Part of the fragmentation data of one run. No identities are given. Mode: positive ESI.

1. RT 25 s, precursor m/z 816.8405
218.942:39 234.916:40 292.875:16 300.945:35 316.919:100 332.893:33 398.920:35 414.898:28 456.882:13 472.853:10 480.922:34 496.897:78 512.869:16 554.857:17 570.832:11 578.897:52 594.875:79 610.850:14 676.874:37 750.808:13 774.853:78 816.834:13

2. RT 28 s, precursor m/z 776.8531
176.872:15 218.944:36 234.918:23 236.913:19 300.945:65 316.920:88 318.917:17 332.892:18 334.889:16 382.954:15 398.925:13 414.894:21 416.891:14 425.135:100 480.923:48 496.897:39 512.868:39 562.921:20 578.901:30 579.349:14 618.833:14 661.183:14

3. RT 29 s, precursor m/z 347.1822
141.101:8 156.996:6 160.987:5 166.950:9 171.007:5 172.986:11 175.003:5 198.019:11 198.057:6 212.036:5 216.028:6 258.040:6 260.019:15 276.051:5 285.997:8 302.031:79 302.067:6 303.035:14 320.041:11 328.009:13 344.918:8 347.182:100

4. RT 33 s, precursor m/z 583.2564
281.139:5 297.123:11 387.178:10 415.211:92 432.237:27 445.234:51 445.280:5 463.157:2 463.266:100 463.316:3 523.100:3 583.252:49

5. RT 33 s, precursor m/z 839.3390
425.135:45 453.166:100 839.338:20

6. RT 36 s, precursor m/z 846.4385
119.086:13 135.081:4 281.139:10 295.119:2 397.201:2 415.211:100 432.238:60 502.317:4 846.443:39

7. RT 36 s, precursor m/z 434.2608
119.085:62 120.089:42 121.092:12 129.054:3 135.080:26 136.083:17 137.085:5 281.137:2 282.141:4 283.142:6 416.215:3 417.217:100

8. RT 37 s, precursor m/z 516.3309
102.129:27 417.218:38 434.244:6 438.194:100 440.202:4 514.180:6 514.313:13 516.326:22

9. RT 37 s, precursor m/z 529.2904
119.086:3 282.143:4 283.142:4 415.205:3 416.212:3 417.215:45 434.242:9 438.195:100 440.204:3 514.172:3 514.193:3 514.312:17 516.327:31 516.385:2

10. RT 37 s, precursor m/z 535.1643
283.149:2 415.215:4 416.222:2 417.215:40 434.237:3 437.188:6 438.197:96 440.201:6 453.167:100 514.183:6 514.312:12 516.328:35 529.368:4

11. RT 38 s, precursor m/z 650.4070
119.087:8 175.131:11 219.172:56 233.173:12 291.214:7 349.254:5 415.217:9 417.217:19 437.192:9 438.195:44 453.165:88 454.167:4 498.205:4 514.321:10 516.328:13 535.160:9 535.331:4 541.393:28 558.420:55 599.433:19 616.458:100 650.404:44

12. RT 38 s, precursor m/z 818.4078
119.086:18 135.080:4 219.173:20 233.173:2 281.137:6 387.179:19 404.206:12 415.210:100 417.218:5 432.236:52 437.189:2 438.194:14 453.166:25 516.326:5 541.396:8 558.418:18 599.432:8 616.460:32 650.400:22 818.411:15

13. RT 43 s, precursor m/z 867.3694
451.722:3 453.165:100 454.058:4 454.244:5 454.381:4 454.410:3 454.556:14 454.721:4 454.881:3 455.057:2 867.368:37

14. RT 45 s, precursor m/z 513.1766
119.085:7 135.080:7 281.138:10 379.105:3 415.210:79 453.158:9 460.268:100 471.166:8 513.178:50

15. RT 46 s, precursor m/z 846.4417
119.086:9 135.080:2 281.138:7 415.210:100 432.237:43 846.441:19

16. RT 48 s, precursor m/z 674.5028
59.051:1 175.132:6 233.174:3 291.216:2 349.258:1 473.263:57 614.178:4 657.476:16 674.502:100

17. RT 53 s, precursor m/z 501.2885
119.085:3 260.990:3 281.137:6 337.022:8 393.084:23 415.210:100 449.148:21 449.358:3 501.293:8

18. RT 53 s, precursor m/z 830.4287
119.085:10 135.080:3 281.137:10 337.023:7 343.130:3 393.084:13 397.203:4 398.210:5 399.192:20 414.230:5 415.210:100 416.224:16 432.239:13 449.148:15 453.149:3 501.122:2 501.199:2 501.296:16 501.373:2 501.394:4 509.203:2 830.422:9

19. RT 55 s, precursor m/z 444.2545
59.062:14 119.085:57 120.088:4 129.064:7 133.063:11 135.079:10 175.062:5 235.148:10 263.128:4 321.147:5 321.239:81 343.129:28 355.216:5 363.329:7 390.353:6 397.200:31 397.263:5 397.307:15 399.192:45 427.211:14 427.347:4 444.254:100

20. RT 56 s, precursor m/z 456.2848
59.063:10 88.114:6 156.137:6 251.201:4 287.064:3 321.240:30 343.129:32 363.322:4 375.326:3 390.343:7 397.202:14 397.312:9 399.196:26 403.316:6 409.340:4 421.335:9 427.214:13 439.338:9 444.117:4 444.252:100 444.355:5 456.285:32

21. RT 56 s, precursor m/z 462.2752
119.085:41 120.088:32 121.093:11 135.079:20 136.083:11 156.139:8 283.144:9 321.240:26 343.128:27 385.307:13 397.199:13 399.189:29 403.321:11 417.215:42 421.176:24 421.329:12 427.212:11 439.345:16 444.255:90 456.170:100 456.277:78 462.272:55

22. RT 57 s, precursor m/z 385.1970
59.065:5 133.064:100 230.170:6 242.247:27 251.131:6 290.269:75

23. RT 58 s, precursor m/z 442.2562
119.085:10 251.128:2 263.126:4 281.137:9 290.267:2 303.119:3 385.202:3 397.199:4 415.210:40 423.156:8 432.234:4 437.191:100 442.256:13

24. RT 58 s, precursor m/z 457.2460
59.062:8 119.084:3 251.129:3 263.127:6 281.138:10 397.197:10 415.210:35 423.155:4 432.230:3 437.192:100 442.258:16 457.247:9

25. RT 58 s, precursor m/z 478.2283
119.086:28 133.101:6 135.079:13 161.132:18 177.126:7 261.113:18 263.128:17 281.141:14 397.195:5 415.210:100 433.178:13 437.192:54 439.245:25 442.260:7 457.187:5 457.254:26 460.266:79 461.218:12 473.261:69 474.262:27 474.287:8 474.307:10

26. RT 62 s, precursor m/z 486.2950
88.113:10 102.130:1 119.085:3 133.064:1 147.119:1 173.132:3 279.232:2 283.173:2 291.226:1 317.247:1 389.339:2 391.353:4 397.345:6 405.365:7 415.355:38 433.365:29 441.222:5 451.338:1 451.374:25 469.257:9 469.385:21 486.298:100

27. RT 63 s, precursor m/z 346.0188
130.979:3 149.023:10 163.073:12 172.007:5 212.240:4 230.247:100 230.277:4 262.031:8 269.144:6 299.256:9 302.032:9 329.035:7 337.213:36 337.234:2 337.250:7 343.217:7 346.023:31

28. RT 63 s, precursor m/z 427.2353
59.063:57 119.083:18 133.064:17 135.080:12 159.115:6 207.112:11 212.240:7 230.249:49 247.133:10 263.126:83 299.127:7 313.118:7 313.240:11 337.184:11 337.209:24 346.025:30 346.231:8 372.309:100 397.200:86 414.238:63 414.267:17 427.234:30

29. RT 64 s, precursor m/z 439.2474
119.085:37 133.065:18 135.079:11 201.128:12 207.103:6 230.249:74 247.132:5 261.105:9 263.128:85 263.150:5 263.237:5 313.145:10 313.237:10 328.008:13 337.216:54 343.220:13 346.008:13 346.019:19 372.308:100 397.201:84 414.237:85 427.236:52

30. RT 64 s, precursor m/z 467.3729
135.079:8 159.117:6 163.076:6 230.246:43 263.129:48 273.217:7 299.260:18 302.024:8 337.088:7 337.207:15 346.018:13 372.309:100 394.937:6 397.199:37 414.238:23 414.268:12 427.236:41 427.340:16 439.155:17 439.208:18 439.372:9 449.357:8

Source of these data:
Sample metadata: run type: pooled QC
Data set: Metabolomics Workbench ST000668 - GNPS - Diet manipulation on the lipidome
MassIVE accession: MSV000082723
